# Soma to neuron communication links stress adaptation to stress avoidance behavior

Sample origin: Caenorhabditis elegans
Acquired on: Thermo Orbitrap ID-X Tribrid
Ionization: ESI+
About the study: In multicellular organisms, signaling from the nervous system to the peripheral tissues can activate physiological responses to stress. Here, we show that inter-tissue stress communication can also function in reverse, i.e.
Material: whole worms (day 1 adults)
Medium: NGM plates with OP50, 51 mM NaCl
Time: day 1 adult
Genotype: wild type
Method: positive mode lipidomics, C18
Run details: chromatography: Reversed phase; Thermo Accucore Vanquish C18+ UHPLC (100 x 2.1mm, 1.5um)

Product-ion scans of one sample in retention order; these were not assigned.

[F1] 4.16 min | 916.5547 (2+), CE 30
1. "184.073","100"
2. "617.906","4"
3. "916.554","14"

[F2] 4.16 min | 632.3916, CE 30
1. "103.130","43"
2. "184.074","49"
3. "308.907","44"
4. "491.375","100"

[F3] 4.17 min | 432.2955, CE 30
1. "81.920","30"
2. "84.691","31"
3. "88.112","100"
4. "123.080","32"

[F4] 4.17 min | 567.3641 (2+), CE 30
1. "123.117","33"
2. "202.108","48"
3. "284.682","10"
4. "285.183","13"
5. "325.722","15"
6. "384.735","10"
7. "425.775","25"
8. "426.273","33"
9. "426.777","15"
10. "485.286","10"
11. "526.325","59"
12. "526.827","56"
13. "527.330","14"
14. "567.364","100"

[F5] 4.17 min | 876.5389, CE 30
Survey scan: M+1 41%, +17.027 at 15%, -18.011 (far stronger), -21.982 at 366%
1. "184.073","100"
2. "185.077","5"
3. "693.469","16"
4. "817.463","5"

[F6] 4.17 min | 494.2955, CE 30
1. "57.235","100"
2. "80.593","91"
3. "87.394","78"
4. "88.111","83"
5. "94.241","76"
6. "94.778","96"
7. "133.912","86"

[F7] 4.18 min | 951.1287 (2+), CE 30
1. "166.159","16"
2. "184.169","58"
3. "202.107","12"
4. "285.181","12"
5. "385.269","19"
6. "658.946","12"
7. "759.499","12"
8. "759.996","12"
9. "800.534","18"
10. "801.035","23"
11. "901.587","11"
12. "951.128","100"
13. "1434.898","13"
14. "1435.913","12"

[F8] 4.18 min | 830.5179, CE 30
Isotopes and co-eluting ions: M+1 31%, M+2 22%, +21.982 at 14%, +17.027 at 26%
1. "184.073","100"

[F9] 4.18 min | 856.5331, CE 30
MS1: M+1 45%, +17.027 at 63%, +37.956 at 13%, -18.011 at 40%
1. "184.073","100"
2. "185.077","4"

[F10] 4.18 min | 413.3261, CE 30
1. "59.061","29"
2. "109.101","41"
3. "323.774","29"
4. "413.322","100"

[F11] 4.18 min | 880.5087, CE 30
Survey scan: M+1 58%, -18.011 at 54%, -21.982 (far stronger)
1. "146.981","13"
2. "184.052","5"
3. "184.073","100"
4. "651.401","48"
5. "679.436","7"
6. "697.441","28"
7. "775.394","18"
8. "821.452","4"
9. "834.460","13"

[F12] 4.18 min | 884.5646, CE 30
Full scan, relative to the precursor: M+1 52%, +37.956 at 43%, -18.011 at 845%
1. "184.073","100"
2. "884.563","4"

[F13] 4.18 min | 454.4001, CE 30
1. "59.061","19"
2. "116.071","23"
3. "353.354","86"
4. "454.398","100"

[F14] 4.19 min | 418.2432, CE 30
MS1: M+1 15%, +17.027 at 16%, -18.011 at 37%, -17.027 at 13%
1. "63.567","49"
2. "82.895","54"
3. "88.112","100"
4. "130.518","44"
5. "251.880","40"

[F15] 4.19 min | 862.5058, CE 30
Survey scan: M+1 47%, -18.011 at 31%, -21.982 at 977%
1. "184.073","100"
2. "185.076","6"
3. "679.434","37"
4. "680.438","5"
5. "803.435","6"

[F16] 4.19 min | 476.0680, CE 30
1. "59.060","96"
2. "80.999","38"
3. "81.070","50"
4. "88.112","69"
5. "103.027","39"
6. "123.117","100"
7. "184.133","56"
8. "202.108","81"
9. "334.729","48"

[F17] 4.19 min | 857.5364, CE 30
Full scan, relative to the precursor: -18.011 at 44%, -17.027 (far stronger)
1. "184.073","100"

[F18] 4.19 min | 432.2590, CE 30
1. "88.112","100"
2. "97.064","43"
3. "119.086","35"
4. "153.201","39"
5. "311.809","34"
6. "333.992","35"
7. "365.012","42"

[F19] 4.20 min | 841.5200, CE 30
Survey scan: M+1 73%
1. "184.073","100"
2. "185.076","10"

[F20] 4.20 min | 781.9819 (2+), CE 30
1. "184.073","43"
2. "202.107","20"
3. "216.123","100"
4. "285.182","17"
5. "298.201","23"
6. "391.744","17"
7. "485.288","14"
8. "499.301","17"
9. "533.331","20"
10. "574.372","16"
11. "674.919","21"
12. "781.981","74"
13. "982.584","14"
14. "1265.760","22"

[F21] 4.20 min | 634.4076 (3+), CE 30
1. "184.073","100"
2. "184.169","46"
3. "202.107","31"
4. "325.721","23"
5. "334.728","35"
6. "375.768","44"
7. "476.317","60"
8. "476.819","36"
9. "534.026","29"
10. "534.358","26"
11. "601.061","28"
12. "601.394","21"
13. "868.550","38"
14. "869.553","21"

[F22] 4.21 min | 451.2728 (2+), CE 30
1. "99.176","9"
2. "120.057","100"
3. "122.055","13"
4. "123.117","43"
5. "158.958","11"
6. "216.124","22"
7. "284.185","17"
8. "485.287","21"
9. "699.405","31"
10. "700.405","11"
11. "901.996","10"

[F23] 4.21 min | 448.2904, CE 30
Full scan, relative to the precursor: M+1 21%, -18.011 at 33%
1. "58.549","28"
2. "78.375","27"
3. "88.112","100"
4. "90.533","29"
5. "98.988","30"
6. "110.285","31"
7. "119.221","25"
8. "178.219","31"
9. "242.531","33"
10. "294.505","28"

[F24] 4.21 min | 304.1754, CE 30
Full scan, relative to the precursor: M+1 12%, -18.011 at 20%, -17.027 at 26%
1. "99.043","100"
2. "107.980","90"
3. "123.081","93"
4. "168.858","89"

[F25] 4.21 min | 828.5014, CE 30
1. "184.073","100"

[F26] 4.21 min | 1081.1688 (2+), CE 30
1. "166.160","14"
2. "184.170","17"
3. "202.108","19"
4. "216.123","36"
5. "284.186","6"
6. "285.181","12"
7. "298.202","10"
8. "367.262","6"
9. "385.270","10"
10. "499.298","9"
11. "832.014","9"
12. "1081.164","100"
13. "1579.921","8"
14. "1694.005","8"

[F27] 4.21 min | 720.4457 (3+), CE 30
1. "184.073","100"
2. "202.108","26"
3. "216.122","60"
4. "284.186","18"
5. "285.181","14"
6. "298.201","11"
7. "463.765","17"
8. "485.286","11"
9. "568.355","11"
10. "620.057","10"
11. "649.410","20"
12. "720.449","97"
13. "932.071","14"
14. "989.091","12"

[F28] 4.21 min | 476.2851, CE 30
1. "59.060","43"
2. "75.955","35"
3. "81.070","35"
4. "88.112","37"
5. "97.065","42"
6. "102.091","35"
7. "105.142","39"
8. "123.117","100"
9. "202.109","86"
10. "284.186","63"
11. "285.182","38"
12. "334.727","65"
13. "350.168","34"
14. "472.104","37"

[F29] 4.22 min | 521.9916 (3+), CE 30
1. "202.107","40"
2. "216.123","100"
3. "284.187","16"
4. "284.684","44"
5. "285.184","19"
6. "391.744","34"
7. "392.244","25"
8. "450.284","28"
9. "450.620","25"
10. "450.955","16"
11. "485.284","24"
12. "521.992","53"
13. "633.892","21"
14. "699.408","24"

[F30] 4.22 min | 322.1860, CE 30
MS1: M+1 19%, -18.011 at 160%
1. "52.170","82"
2. "58.566","92"
3. "88.662","89"
4. "123.081","83"
5. "156.847","90"
6. "197.757","100"
